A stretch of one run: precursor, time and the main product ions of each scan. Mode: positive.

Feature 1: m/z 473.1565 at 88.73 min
vs 50-100%: 195.0358 361.1562 417.2177 | s 15-50%: 116.9676 305.0927 237.0830 | m 4-15%: 104.9918 296.9420 319.1078 170.8355 209.0790 103.0742 449.9853 119.8572 330.0510 217.0193 | w 0-4%: 127.8901 227.0318 320.9599 202.0770 95.0846 211.7718

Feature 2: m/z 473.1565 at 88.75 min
vs 50-100%: 237.0386 417.2455 | s 15-50%: 455.4296 413.2463 | m 4-15%: 391.1803 415.1897 387.9311 456.2897 454.3499 361.3057 385.2885 437.3671 195.0585 389.1311 | w 0-4%: 341.1574 414.3758 255.1302 355.2845 399.2824 291.1232 409.1498 311.1302

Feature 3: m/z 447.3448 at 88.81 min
vs 50-100%: 289.1137 141.0591 | s 15-50%: 307.1731 85.0366 99.0450 | m 4-15%: 148.9614 429.3741 | w 0-4%: 431.2328 387.1818 430.4703

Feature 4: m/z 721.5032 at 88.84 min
vs 50-100%: 184.0730 | s 15-50%: 400.9956 185.0769 | m 4-15%: 438.7768 323.9642 323.9848

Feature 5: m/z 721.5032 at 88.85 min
vs 50-100%: 703.7449 661.4559 702.9213 635.9822 | s 15-50%: 662.6017 597.5273 639.1131 704.6670 183.9992 637.0516 663.5118 660.6310 503.4467 605.4125 483.4651 639.9141 559.8754 585.5638 537.6511 | m 4-15%: 679.8656 549.3975 633.7047

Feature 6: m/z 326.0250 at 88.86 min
vs 50-100%: 266.9864 224.9786 | s 15-50%: 223.9943 267.0111 | m 4-15%: 98.9837 249.9739 266.0050 233.0359 267.9930 163.0336 | w 0-4%: 153.0697 229.1009 251.0462 216.9888 174.9926 197.0776 245.1492 215.0265

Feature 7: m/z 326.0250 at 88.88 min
vs 50-100%: 266.9448 | s 15-50%: 250.9169 309.1932 244.9780 | m 4-15%: 197.0752 253.1395 137.0320 133.0581 310.1447 268.0321 174.9872 283.1614 123.0071 269.1159 | w 0-4%: 195.1685 266.0190 285.1359 308.3009 239.2333 221.1674 291.1592 183.0664

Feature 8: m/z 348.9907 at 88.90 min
vs 50-100%: 331.2466 | s 15-50%: 289.1294 267.0046 291.2118 | m 4-15%: 332.2499 261.1785 186.9935 321.3304 292.2357 305.3263 340.2688 307.1359 247.2050 313.3571 251.2818 303.1094 167.1700 273.1665 235.1762 293.3156 306.0750 175.1438

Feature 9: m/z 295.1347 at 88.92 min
vs 50-100%: 277.1308 | s 15-50%: 237.0504 235.0406 | m 4-15%: 253.0229 259.1310 179.0358 276.1981 278.1241 137.1216 207.0806 123.0110 249.1308 267.0849 191.1246 177.0474 181.1895 252.0397 155.0082 221.0433 149.1052 | w 0-4%: 165.0465 236.0902

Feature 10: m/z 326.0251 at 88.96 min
vs 50-100%: 266.9890 | s 15-50%: 266.0055 224.9785 | m 4-15%: 223.9780 | w 0-4%: 265.0043 222.9933

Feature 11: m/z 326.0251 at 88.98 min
vs 50-100%: 265.9655 | s 15-50%: 308.2000 307.2387 267.0404 | m 4-15%: 309.1431 240.9790 265.0569 284.1749 251.2423 263.0604 280.1462 238.1790 289.2759 181.0318 290.2627 236.9798 | w 0-4%: 291.3273 283.1883 193.0852 268.1293 179.1491 223.1526

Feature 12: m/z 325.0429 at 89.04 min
vs 50-100%: 264.9663 307.1906 | s 15-50%: 265.9759 267.1118 306.1932 | m 4-15%: 289.3119 279.1687 243.0423 283.1228 193.0249 237.1703 308.2230 247.1753 261.1230 180.9709 251.1696 264.1252 239.7527 281.2891 282.1100 | w 0-4%: 271.2494 183.0480

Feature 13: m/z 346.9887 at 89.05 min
vs 50-100%: 104.9921 | s 15-50%: 286.9806 319.2979 177.0498 304.2133 190.8452 207.9662 114.0034 343.8539 | m 4-15%: 112.9965

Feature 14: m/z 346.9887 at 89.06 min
vs 50-100%: 329.2897 | s 15-50%: 305.0930 264.9644 285.1231 289.0356 287.0180 301.2182 | m 4-15%: 186.9745 262.1208 199.1688 311.3201 291.1204 259.1060 203.1620 191.0623 319.3293 277.3268 303.1940 137.0814 249.0848 123.0557 209.0991

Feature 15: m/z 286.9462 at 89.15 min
vs 50-100%: 104.9212 269.1081 | s 15-50%: 229.0011 268.1824 227.0629 205.0271 245.1383 | m 4-15%: 270.1506 177.0942 155.1578 228.1311 243.1519 244.0523 225.0464 226.0712 213.1925 251.1710 201.7991 183.0645 278.3481 163.0853 210.1225

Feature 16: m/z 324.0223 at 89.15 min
vs 50-100%: 264.9867 | s 15-50%: 264.0029 222.9763 | m 4-15%: 239.0001

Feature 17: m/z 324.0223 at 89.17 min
vs 50-100%: 306.1562 263.9769 305.1755 265.0410 307.1530 | s 15-50%: 266.0679 238.9841 263.1252 178.9720 | m 4-15%: 262.0462 249.1008 235.1687 268.1374 278.1728 179.9340 221.1397 289.2206 282.0984 296.2180 209.0303 153.0492 281.2896

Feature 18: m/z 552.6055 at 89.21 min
vs 50-100%: 535.5225 534.5800 496.3021 | s 15-50%: 470.3249 296.3125 495.3471 | m 4-15%: 467.1642 492.3994 313.2350 493.2972 471.2531 494.3970 352.2796 297.3372 497.2633 270.2270 516.4995 478.3710 468.2151 490.2742 510.2023 465.4321

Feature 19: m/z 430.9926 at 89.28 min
vs 50-100%: 98.9839 104.9921 311.2941 208.9531 | s 15-50%: 210.9497 312.2979 | m 4-15%: 343.0167 320.9189 342.0176 361.0253 186.9941 207.9628 369.2722 364.8691 316.9210 318.9188 | w 0-4%: 250.0055 367.9109 194.9418 94.1289

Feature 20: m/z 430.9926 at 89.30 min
vs 50-100%: 311.3365 320.9458 413.3995 | s 15-50%: 349.0996 371.2030 318.9388 412.3926 312.3418 373.1851 343.1121 104.9891 | m 4-15%: 237.1392 395.3558 346.2015 370.3050 422.8074 210.9268 414.3508 341.9988 208.9817 369.2906 259.2104

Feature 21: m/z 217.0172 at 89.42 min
vs 50-100%: 157.0304 | s 15-50%: 173.1138 155.0385 199.1238 | m 4-15%: 158.0129 175.0934 115.0985 59.0826 199.9975 114.1442 198.1973 175.9228 159.1765 | w 0-4%: 189.1378 129.0607 147.0757 174.0093 135.0743

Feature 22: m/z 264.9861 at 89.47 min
vs 50-100%: 247.1895 | m 4-15%: 246.1957 205.1712 135.1179 223.1112 151.0991 149.0212 207.1038 177.2183 163.1666 109.0456 137.1199 81.0392 181.1161 97.1285 222.1985 248.0992 121.0513 165.1532 237.2226 | w 0-4%: 95.0024 110.9988

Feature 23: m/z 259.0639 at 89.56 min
vs 50-100%: 216.9443 241.1120 | s 15-50%: 156.9353 240.2369 | m 4-15%: 177.0369 198.9892 242.1285 214.9817 200.0996 201.1181 198.1075 175.0399 111.0044 173.9591 213.0649 203.1405 231.1964 214.0715 | w 0-4%: 211.0712 189.1724 202.1415 223.2512

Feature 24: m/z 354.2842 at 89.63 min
vs 50-100%: 102.9696 175.0872 | s 15-50%: 337.2501 336.2505 | m 4-15%: 294.1259 295.0650 | w 0-4%: 266.9880 296.1234 297.1225 312.1458 318.2476 293.2066 269.0901 334.8089 235.1432

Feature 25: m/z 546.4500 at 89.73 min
vs 50-100%: 529.3726 | s 15-50%: 528.4810 461.2943 486.4911 447.4659 | m 4-15%: 487.4118 527.7639 488.3185 465.1312 530.4261 464.2086 485.7810 511.3798 462.1104 501.4334 458.3318 489.3001 459.5098 429.2743 403.2491 503.2893 358.2815

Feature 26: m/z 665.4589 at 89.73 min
vs 50-100%: 497.2712 496.2682 553.3338 | s 15-50%: 352.3930 552.3328 440.2047 441.2098 | m 4-15%: 495.2666 609.4001 646.7201 353.3966 647.7200 548.8684 | w 0-4%: 366.4189 439.2036 356.3931 302.9738 363.6523 590.5900 206.8507 410.1509 168.9462

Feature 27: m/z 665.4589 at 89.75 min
vs 50-100%: 609.4697 | s 15-50%: 608.4705 647.6378 | m 4-15%: 553.4642 605.3649 646.9650 552.4147 607.2960 648.4786 580.1618 | w 0-4%: 583.3816 581.2572 551.1492

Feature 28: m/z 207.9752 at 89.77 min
vs 50-100%: 190.1600 191.1109 | s 15-50%: 167.0102 148.0350 189.1233 125.0733 149.0789 162.0962 180.1442 147.1221 | m 4-15%: 152.1091 136.1006 202.1201 161.0780 112.0658 150.1176 151.1366 97.0298 124.0850 114.9784 83.9468 140.0932

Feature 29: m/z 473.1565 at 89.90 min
vs 50-100%: 417.2183 195.0358 237.0821 | s 15-50%: 361.1562 | m 4-15%: 104.9920 103.0749 296.9441 302.9492 399.2602 181.0087 209.0766 118.8506 337.1941 | w 0-4%: 197.0771 305.9752

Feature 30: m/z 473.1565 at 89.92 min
vs 50-100%: 237.0710 417.2733 | s 15-50%: 455.3434 413.2302 | m 4-15%: 391.0531 415.1905 194.9910 456.2199 454.3275 388.0855 414.1284 437.2446 385.3411 | w 0-4%: 325.2712 463.8891 429.3297 363.3523 208.7591 341.3500 369.3227 367.1743 311.2565

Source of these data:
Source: Homo sapiens
Instrument: LTQ Orbitrap Velos
Study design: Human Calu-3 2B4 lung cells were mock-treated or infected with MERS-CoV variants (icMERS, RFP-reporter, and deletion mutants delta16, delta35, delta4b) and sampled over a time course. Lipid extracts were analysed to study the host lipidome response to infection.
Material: Calu-3 2B4 cells
Time: 18 hours
Method: lipidomics, positive mode
Treatment: MERS-CoV delta16 mutant infection
Project: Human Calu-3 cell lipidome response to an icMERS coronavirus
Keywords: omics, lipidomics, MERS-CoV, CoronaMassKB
